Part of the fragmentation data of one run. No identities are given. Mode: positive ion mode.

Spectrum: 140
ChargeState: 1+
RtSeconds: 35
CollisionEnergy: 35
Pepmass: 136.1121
mz: [136.112, 121.089]
intensity: [100, 2]

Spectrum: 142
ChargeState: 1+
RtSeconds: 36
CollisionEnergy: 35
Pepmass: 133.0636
mz: [73.903, 68.004, 97.120, 73.952, 113.112, 109.949]
intensity: [100, 95, 91, 82, 82, 76]

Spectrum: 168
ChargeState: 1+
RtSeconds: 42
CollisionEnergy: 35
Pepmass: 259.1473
mz: [217.159, 231.175, 173.133, 213.163, 57.071, 226.996, 231.162, 200.785, 62.028, 87.027]
intensity: [100, 70, 35, 34, 33, 29, 27, 26, 24, 23]

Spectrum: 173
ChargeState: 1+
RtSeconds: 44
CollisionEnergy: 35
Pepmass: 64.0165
mz: [64.019, 51.371]
intensity: [100, 49]

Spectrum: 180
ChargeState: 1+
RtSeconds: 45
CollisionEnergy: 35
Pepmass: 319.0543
mz: [234.077, 144.993, 128.954, 112.074, 226.911, 271.188, 109.101, 95.086, 161.905, 96.856]
intensity: [100, 27, 8, 6, 5, 5, 5, 5, 4, 4]

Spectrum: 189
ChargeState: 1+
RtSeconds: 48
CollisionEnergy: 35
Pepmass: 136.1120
mz: [136.112, 121.089]
intensity: [100, 2]

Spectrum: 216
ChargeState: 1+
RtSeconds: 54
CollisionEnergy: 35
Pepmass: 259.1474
mz: [217.159, 231.174, 203.180, 68.066, 157.101, 226.899, 78.966, 57.071, 114.108, 61.932, 189.164, 88.896, 124.072, 107.107, 104.859, 133.824, 139.131]
intensity: [100, 38, 29, 24, 24, 23, 22, 22, 21, 21, 21, 21, 20, 20, 20, 19, 18]

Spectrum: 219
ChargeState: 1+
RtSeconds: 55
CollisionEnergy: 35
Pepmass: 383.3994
mz: [193.133, 220.271, 313.175, 128.954, 64.952, 193.861, 194.126, 367.428, 273.343, 196.170, 337.265, 296.199, 73.931]
intensity: [100, 48, 36, 24, 14, 14, 14, 13, 13, 13, 12, 12, 11]

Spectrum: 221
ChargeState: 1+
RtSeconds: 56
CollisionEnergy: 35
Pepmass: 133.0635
mz: [105.070, 133.064, 73.964, 102.049, 74.093, 58.926]
intensity: [100, 73, 58, 57, 57, 56]

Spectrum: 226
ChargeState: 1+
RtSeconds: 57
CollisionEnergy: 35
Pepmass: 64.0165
mz: [64.019, 60.386, 56.766, 52.419]
intensity: [100, 59, 54, 54]

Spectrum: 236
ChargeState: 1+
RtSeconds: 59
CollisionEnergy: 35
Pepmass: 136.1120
mz: [136.112, 121.089]
intensity: [100, 2]

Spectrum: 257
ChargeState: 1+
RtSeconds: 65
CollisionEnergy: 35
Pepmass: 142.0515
mz: [69.070, 115.115, 75.077, 127.980]
intensity: [100, 87, 69, 68]

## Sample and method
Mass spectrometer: Q Exactive
Preparation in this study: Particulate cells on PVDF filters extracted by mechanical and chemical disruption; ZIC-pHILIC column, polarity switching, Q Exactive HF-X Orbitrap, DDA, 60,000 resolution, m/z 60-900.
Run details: method: HILIC positive mode DDA; run type: standard; material: standard mix of compounds in water; sample source: Standards; chromatography: HILIC; SeQuant ZIC- pHILIC (150 x 2.1mm,5um)
Project: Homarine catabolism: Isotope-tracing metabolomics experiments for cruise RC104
